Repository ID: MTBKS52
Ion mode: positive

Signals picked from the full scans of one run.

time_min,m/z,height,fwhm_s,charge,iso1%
17.66,641.581,1.5e1,3,-,-
17.66,124.088,1.4e1,3,-,-
17.66,864.742,9.1e0,5,-,-
17.66,524.516,3.6e1,5,-,-
17.66,129.990,3.6e1,7,-,-
17.66,770.841,3.2e1,6,-,-
17.66,666.823,2.7e1,6,-,-
17.66,870.767,2.6e1,3,-,-
17.66,537.506,2.4e1,9,-,-
17.66,570.587,2.2e1,5,-,-
17.67,401.940,4.4e1,10,-,-
17.67,664.664,4.3e1,5,-,-
17.67,569.599,2.4e1,4,-,-
17.67,945.818,1.6e1,7,-,-
17.67,746.732,1.3e1,4,-,-
17.68,565.535,3.6e1,4,-,-
17.68,229.141,2.1e1,6,-,-
17.68,705.692,1.9e1,8,-,-
17.68,841.796,1.4e1,4,-,-
17.68,707.733,1.2e1,4,-,-
17.68,393.285,1.1e1,6,-,-
17.69,664.664,4.3e1,5,-,-
17.69,637.622,3.6e1,4,-,-
17.69,574.528,3.4e1,8,-,-
17.69,688.677,3.3e1,6,-,-
17.69,628.564,2.9e1,5,-,-
17.69,679.688,2.3e1,8,-,-
17.69,643.593,2.3e1,5,-,-
17.69,507.464,1.1e1,5,-,-
17.70,588.543,3.9e1,7,-,-
17.70,591.565,3.7e1,9,-,-
17.70,630.598,3.6e1,4,-,-
17.70,586.522,2.8e1,12,-,-
17.71,536.519,3.9e1,12,-,-
17.71,631.590,3.2e1,6,-,-
17.71,870.778,3.1e1,3,-,-
17.71,692.709,2.7e1,4,-,-
17.71,492.449,1.9e1,4,-,-
17.71,509.485,1.6e1,8,-,-
17.71,147.991,9.1e0,4,-,-
17.72,535.497,3.9e1,6,-,-
17.72,541.559,2.4e1,7,-,-
17.72,728.707,2.1e1,5,-,-
17.72,629.577,2.1e1,4,-,-
17.72,559.479,1.9e1,5,-,-
17.72,145.993,1.8e1,4,-,-
17.72,766.748,1.7e1,4,-,-
17.72,776.734,7.1e0,3,-,-
17.72,589.542,4.3e1,9,-,-
17.72,581.575,3.4e1,3,-,-
17.72,534.500,3.3e1,3,-,-
17.72,623.626,3.2e1,5,-,-
17.72,575.518,3.1e1,3,-,-
17.72,551.538,2.8e1,6,-,-
17.72,619.603,2.6e1,7,-,-
17.72,601.549,2.6e1,7,-,-
17.72,496.484,2.4e1,5,-,-
17.72,391.293,1.5e1,4,-,-
17.73,674.644,4.4e1,4,-,-
17.73,469.928,3.7e1,6,-,-
17.74,587.524,3.1e1,5,-,-
17.74,612.541,2.3e1,7,-,-
17.74,673.652,2.1e1,3,-,-
17.74,718.694,2.0e1,6,-,-
17.74,406.331,1.9e1,3,-,-
17.74,147.986,1.6e1,5,-,-
17.74,431.921,1.2e1,4,-,-
17.75,666.675,3.7e1,4,-,-
17.75,413.269,3.4e1,3,-,-
17.75,613.584,1.9e1,3,-,-
17.75,102.131,1.8e1,4,-,-
17.75,682.616,1.6e1,5,-,-
17.75,906.803,1.4e1,4,-,-
17.76,577.547,3.6e1,8,-,-
17.76,642.588,2.5e1,3,-,-
17.76,525.520,2.1e1,2,-,-
17.76,770.854,2.0e1,3,-,-
17.76,478.440,1.4e1,3,-,-
17.77,638.654,4.3e1,6,-,-
17.77,647.615,3.9e1,6,-,-
17.77,585.511,2.4e1,4,-,-
17.77,494.471,1.9e1,6,-,-
17.77,572.509,2.5e1,7,-,-
17.77,531.448,2.4e1,3,-,-
17.77,530.845,2.1e1,4,-,-
17.78,552.541,4.5e1,3,-,-
17.79,619.590,2.9e1,2,-,-
17.80,685.658,2.1e1,6,-,-
17.82,103.508,3.5e1,2,-,-
17.82,104.509,3.2e1,3,-,-
17.82,611.652,2.6e1,5,-,-
17.83,178.994,4.4e1,4,-,-
17.83,156.995,3.8e1,2,-,-
17.83,109.970,2.6e1,4,-,-
17.83,230.881,1.8e1,3,-,-
17.84,225.893,1.9e1,3,-,-
17.86,158.006,2.6e1,3,-,-
17.86,103.962,8.1e0,7,-,-
17.86,166.952,7.5e0,5,-,-
17.87,163.995,2.5e1,8,-,-
17.88,114.968,3.5e1,4,-,-
17.88,362.790,1.7e1,4,-,-
17.88,563.645,9.4e0,4,-,-
17.88,398.772,2.2e1,4,-,-
17.88,432.707,7.1e0,4,-,-
17.89,294.865,3.9e1,5,-,-
17.91,140.960,3.1e1,3,-,-
17.91,127.972,1.6e1,9,-,-
17.91,418.820,1.1e1,4,-,-
17.92,420.797,3.3e1,4,-,-
17.94,110.522,3.8e1,8,-,-
17.94,146.980,2.9e1,6,-,-
17.94,115.969,2.9e1,9,-,-
17.94,152.996,2.0e1,5,-,-
17.94,262.864,2.6e1,4,-,-
17.94,146.983,2.6e1,4,-,-
17.94,570.708,1.1e1,5,-,-
17.94,161.458,8.5e0,5,-,-
17.95,156.970,3.6e1,6,-,-
17.95,256.892,2.6e1,3,-,-
17.95,109.023,2.5e1,13,-,-
17.95,199.993,1.9e1,8,-,-
17.95,185.921,1.1e1,4,-,-
17.95,157.971,8.7e0,4,-,-
17.95,181.997,4.8e0,4,-,-
17.96,112.961,4.5e1,10,-,-
17.96,361.807,1.8e1,7,-,-
17.96,278.902,9.1e0,5,-,-
17.97,136.462,1.5e1,9,-,-
17.97,199.022,1.2e1,4,-,-
17.97,452.723,7.1e0,4,-,-
17.98,137.996,2.1e1,4,-,-
17.98,148.475,1.7e1,4,-,-
17.99,271.902,2.1e1,3,-,-
17.99,273.905,9.1e0,4,-,-
17.99,671.628,8.1e0,4,-,-
17.99,138.995,2.6e1,7,-,-
17.99,494.822,2.3e1,5,-,-
17.99,512.828,2.3e1,3,-,-
17.99,554.716,8.1e0,3,-,-
18.00,263.869,3.9e1,6,-,-
18.00,166.984,6.1e0,4,-,-
18.01,172.959,1.8e1,3,-,-
18.01,508.718,7.1e0,4,-,-
18.03,156.006,3.2e1,4,-,-
18.03,104.508,5.1e0,3,-,-
18.04,131.977,1.8e1,13,-,-
18.04,127.458,1.8e1,13,-,-
18.04,525.708,1.7e1,8,-,-
18.04,242.893,1.6e1,4,-,-
18.04,125.969,1.6e1,7,-,-
18.04,291.871,1.4e1,4,-,-
18.04,404.820,1.3e1,5,-,-
18.05,145.931,2.9e1,8,-,-
18.05,552.665,1.1e1,3,-,-
18.05,169.982,3.8e1,7,-,-
18.05,112.520,6.1e0,5,-,-
18.06,129.957,1.3e1,5,-,-
18.06,108.960,9.1e0,5,-,-
18.07,127.975,1.4e1,4,-,-
18.07,102.512,7.1e0,4,-,-
18.08,115.971,4.4e1,15,-,-
18.08,509.717,2.9e1,3,-,-
18.08,144.987,1.6e1,5,-,-
18.08,193.925,1.5e1,4,-,-
18.08,264.866,9.9e0,6,-,-
18.09,414.755,1.7e1,4,-,-
18.09,234.944,1.4e1,5,-,-
18.09,153.950,1.1e1,3,-,-
18.09,358.807,6.1e0,4,-,-
18.10,263.872,4.4e1,6,-,-
18.10,260.880,3.0e1,3,-,-
18.10,478.721,1.0e1,4,-,-
18.10,244.874,2.6e1,5,-,-
18.10,171.996,2.4e1,6,-,-
18.10,137.986,1.1e1,4,-,-
18.10,141.002,9.1e0,4,-,-
18.11,117.938,2.1e1,7,-,-
18.11,186.422,1.1e1,3,-,-
18.12,265.869,8.1e0,5,-,-
18.14,453.782,2.8e1,4,-,-
18.14,183.989,1.7e1,7,-,-
18.15,112.021,1.7e1,4,-,-
18.15,100.933,6.9e0,3,-,-
18.16,305.903,2.5e1,5,-,-
18.16,165.985,1.1e1,5,-,-
18.16,330.784,1.2e1,4,-,-
18.16,435.731,8.1e0,4,-,-
18.16,107.072,7.6e0,3,-,-
18.16,482.695,5.1e0,5,-,-
18.17,241.887,2.4e1,5,-,-
18.17,100.510,1.4e1,13,-,-
18.18,247.867,2.1e1,10,-,-
18.19,259.899,3.1e1,4,-,-
18.19,185.989,3.0e1,3,-,-
18.19,145.959,2.8e1,6,-,-
18.20,263.871,3.1e1,5,-,-
18.20,112.959,2.1e1,7,-,-
18.20,285.893,1.7e1,5,-,-
18.20,126.974,1.2e1,5,-,-
18.20,103.961,8.1e0,3,-,-
18.20,137.966,6.2e0,4,-,-
18.21,147.966,1.4e1,4,-,-
18.21,102.098,1.2e1,9,-,-
18.21,101.970,9.1e0,3,-,-
18.21,180.984,7.1e0,6,-,-
18.22,361.796,1.3e1,6,-,-
18.22,141.000,1.2e1,3,-,-
18.22,105.967,1.2e1,5,-,-
18.23,455.778,7.1e0,2,-,-
18.23,319.795,5.1e0,4,-,-
18.24,131.984,1.1e1,6,-,-
18.24,245.870,8.1e0,3,-,-
18.24,100.012,6.1e0,2,-,-
18.25,230.891,8.1e0,5,-,-
18.26,241.892,1.9e1,5,-,-
18.26,156.971,1.7e1,7,-,-
18.26,108.970,7.2e0,5,-,-
18.26,144.934,6.1e0,6,-,-
18.26,441.772,5.1e0,4,-,-
18.27,201.012,3.5e1,9,-,-
18.27,116.976,5.1e0,5,-,-
18.27,305.907,1.8e1,3,-,-
18.27,108.964,5.1e0,5,-,-
18.28,101.970,7.2e0,5,-,-
18.28,318.946,6.1e0,4,-,-
18.29,236.941,8.1e0,4,-,-
18.29,153.947,8.1e0,6,-,-
18.29,254.863,7.1e0,5,-,-
18.30,114.971,3.4e1,5,-,-
18.30,338.851,1.3e1,6,-,-
18.32,202.017,7.1e0,5,-,-
18.33,124.964,6.1e0,4,-,-
18.35,114.968,2.5e1,5,-,-
18.35,107.950,1.2e1,4,-,-
18.35,140.951,9.1e0,5,-,-
18.36,156.012,1.5e1,5,-,-
18.36,165.448,7.1e0,5,-,-
18.36,334.890,6.5e0,3,-,-
18.36,210.925,6.1e0,7,-,-
18.37,135.951,1.2e1,5,-,-
18.37,480.737,8.1e0,7,-,-
18.37,151.950,6.3e0,4,-,-
18.37,152.997,5.1e0,6,-,-
18.38,287.892,2.7e1,6,-,-
18.38,414.744,1.4e1,9,-,-
18.38,131.937,8.1e0,4,-,-
18.38,111.975,2.6e1,8,-,-
18.39,145.962,2.4e1,7,-,-
18.39,139.032,5.1e0,4,-,-
18.40,115.974,2.2e1,6,-,-
18.41,143.965,4.1e1,4,-,-
18.41,230.883,5.1e0,4,-,-
18.43,159.973,3.2e1,11,-,-
18.43,108.960,7.1e0,4,-,-
18.43,169.987,5.1e0,8,-,-
18.44,128.954,4.3e1,28,-,-
18.44,141.001,1.2e1,4,-,-
18.44,264.883,5.1e0,5,-,-
18.44,172.007,5.1e0,4,-,-
18.45,100.937,1.3e1,8,-,-
18.45,234.942,9.1e0,4,-,-
18.45,100.507,5.1e0,3,-,-
18.45,102.952,5.1e0,5,-,-
18.46,135.949,1.8e1,3,-,-
18.47,154.967,1.4e1,4,-,-
18.47,220.045,8.1e0,5,-,-
18.48,100.932,1.8e1,7,-,-
18.49,107.958,1.1e1,3,-,-
18.49,111.025,8.1e0,2,-,-
18.50,117.941,2.5e1,7,-,-
18.51,155.007,3.3e1,4,-,-
18.51,140.964,1.3e1,4,-,-
18.51,102.949,5.1e0,2,-,-
18.53,453.791,1.0e1,4,-,-
18.55,116.954,7.1e0,3,-,-
18.56,103.958,5.1e0,4,-,-
18.57,186.959,2.3e1,3,-,-
18.57,287.893,1.9e1,4,-,-
18.59,139.963,3.6e1,4,-,-
18.59,146.939,1.7e1,5,-,-
18.59,114.966,1.7e1,4,-,-
18.61,264.869,5.7e0,3,-,-
18.61,129.958,5.1e0,4,-,-
18.62,145.939,4.2e1,5,-,-
18.62,155.005,4.1e1,18,-,-
18.62,130.971,3.6e1,16,-,-
18.62,241.891,1.8e1,9,-,-
18.62,107.951,1.5e1,9,-,-
18.63,246.866,3.1e1,5,-,-
18.63,159.968,2.6e1,18,-,-
18.64,135.950,2.8e1,14,-,-
18.64,201.011,1.8e1,10,-,-
18.64,102.094,1.7e1,24,-,-
18.64,305.909,1.1e1,5,-,-
18.65,142.966,4.4e1,10,-,-
18.65,144.960,7.7e0,4,-,-
18.65,101.970,6.8e0,8,-,-
18.65,414.746,6.1e0,4,-,-
18.65,107.069,5.1e0,4,-,-
18.66,145.933,2.8e1,4,-,-
18.66,114.968,1.7e1,7,-,-
18.66,163.942,9.1e0,3,-,-
18.66,101.943,6.1e0,3,-,-
18.66,161.976,5.1e0,4,-,-
18.69,145.962,1.6e1,4,-,-
18.70,136.959,5.1e0,5,-,-
18.71,102.099,1.2e1,3,-,-
18.71,470.803,6.1e0,4,-,-
18.72,100.936,1.4e1,3,-,-
18.73,139.964,3.5e1,6,-,-
18.73,183.960,7.1e0,4,-,-
18.76,453.799,8.1e0,3,-,-
18.76,182.980,2.2e1,5,-,-
18.76,102.947,7.1e0,6,-,-
18.77,220.042,1.3e1,3,-,-
18.79,146.941,1.8e1,7,-,-
18.79,139.028,7.1e0,5,-,-
18.80,117.940,3.2e1,4,-,-
18.80,163.946,2.0e1,4,-,-
18.81,186.962,2.3e1,4,-,-
18.81,453.793,9.1e0,6,-,-
18.81,195.916,5.1e0,3,-,-
18.83,115.964,9.4e0,5,-,-
18.84,100.939,1.6e1,6,-,-
18.85,154.958,5.9e0,3,-,-
18.86,100.935,1.6e1,4,-,-
18.86,101.966,6.1e0,4,-,-
18.88,129.043,6.1e0,4,-,-
18.90,241.885,1.6e1,7,-,-
18.90,163.940,1.2e1,6,-,-
18.92,101.970,1.3e1,4,-,-
18.92,135.949,4.6e1,29,-,-
18.94,102.094,1.8e1,15,-,-
18.96,149.958,7.6e0,7,-,-
18.97,114.970,9.3e0,5,-,-
18.98,107.954,1.4e1,10,-,-
18.98,142.963,2.9e1,7,-,-
18.98,185.986,1.8e1,7,-,-
19.00,160.994,2.0e1,5,-,-
19.01,160.989,1.6e1,6,-,-
19.01,186.967,1.5e1,3,-,-
19.03,151.956,6.1e0,2,-,-
19.03,155.003,3.0e1,3,-,-
19.03,125.966,5.1e0,3,-,-
19.05,100.936,1.3e1,12,-,-
19.05,106.995,6.6e0,5,-,-
19.06,142.966,2.9e1,4,-,-
19.06,185.982,1.6e1,5,-,-
19.06,147.956,6.1e0,4,-,-
19.07,146.941,1.7e1,6,-,-
19.07,177.995,9.1e0,8,-,-
19.07,115.976,6.1e0,12,-,-
19.08,156.004,7.5e0,7,-,-
19.08,303.880,6.1e0,4,-,-
19.08,107.070,5.8e0,6,-,-
19.09,149.961,7.1e0,5,-,-
19.10,220.047,1.3e1,7,-,-
19.10,111.972,6.1e0,5,-,-
19.11,102.094,1.6e1,6,-,-
19.11,159.972,1.5e1,10,-,-
19.14,158.965,4.0e1,8,-,-
19.14,146.936,1.5e1,4,-,-
19.15,102.092,2.0e1,7,-,-
19.15,184.990,6.1e0,4,-,-
19.17,139.964,2.1e1,4,-,-
19.18,160.996,2.2e1,8,-,-
19.18,186.969,1.9e1,7,-,-
19.19,101.963,5.1e0,6,-,-
19.20,145.934,3.5e1,3,-,-
19.20,107.074,1.0e1,4,-,-
19.24,155.008,2.4e1,6,-,-
19.24,159.973,1.5e1,7,-,-
19.24,111.031,7.1e0,3,-,-
19.25,100.930,1.2e1,3,-,-
19.26,408.787,1.1e1,5,-,-
19.26,246.869,7.1e0,5,-,-
19.27,138.976,5.4e0,9,-,-
19.28,158.962,4.1e1,5,-,-
19.28,128.955,2.7e1,21,-,-
19.30,117.938,3.9e1,33,-,-
19.31,163.940,1.6e1,7,-,-
19.31,130.969,2.1e1,3,-,-
19.34,139.964,1.7e1,4,-,-
19.34,146.938,1.5e1,6,-,-
19.34,163.944,1.5e1,7,-,-
19.34,140.955,6.4e0,7,-,-
19.34,107.070,6.1e0,6,-,-
19.35,106.996,5.1e0,7,-,-
19.36,158.965,4.1e1,7,-,-
19.36,114.958,9.1e0,3,-,-
19.38,145.933,3.3e1,5,-,-
19.39,220.049,1.1e1,4,-,-
19.39,140.996,9.1e0,5,-,-
19.39,137.967,6.1e0,5,-,-
19.42,102.093,1.3e1,4,-,-
19.43,157.999,5.1e0,4,-,-
19.45,177.997,7.1e0,3,-,-
19.47,149.955,5.7e0,7,-,-
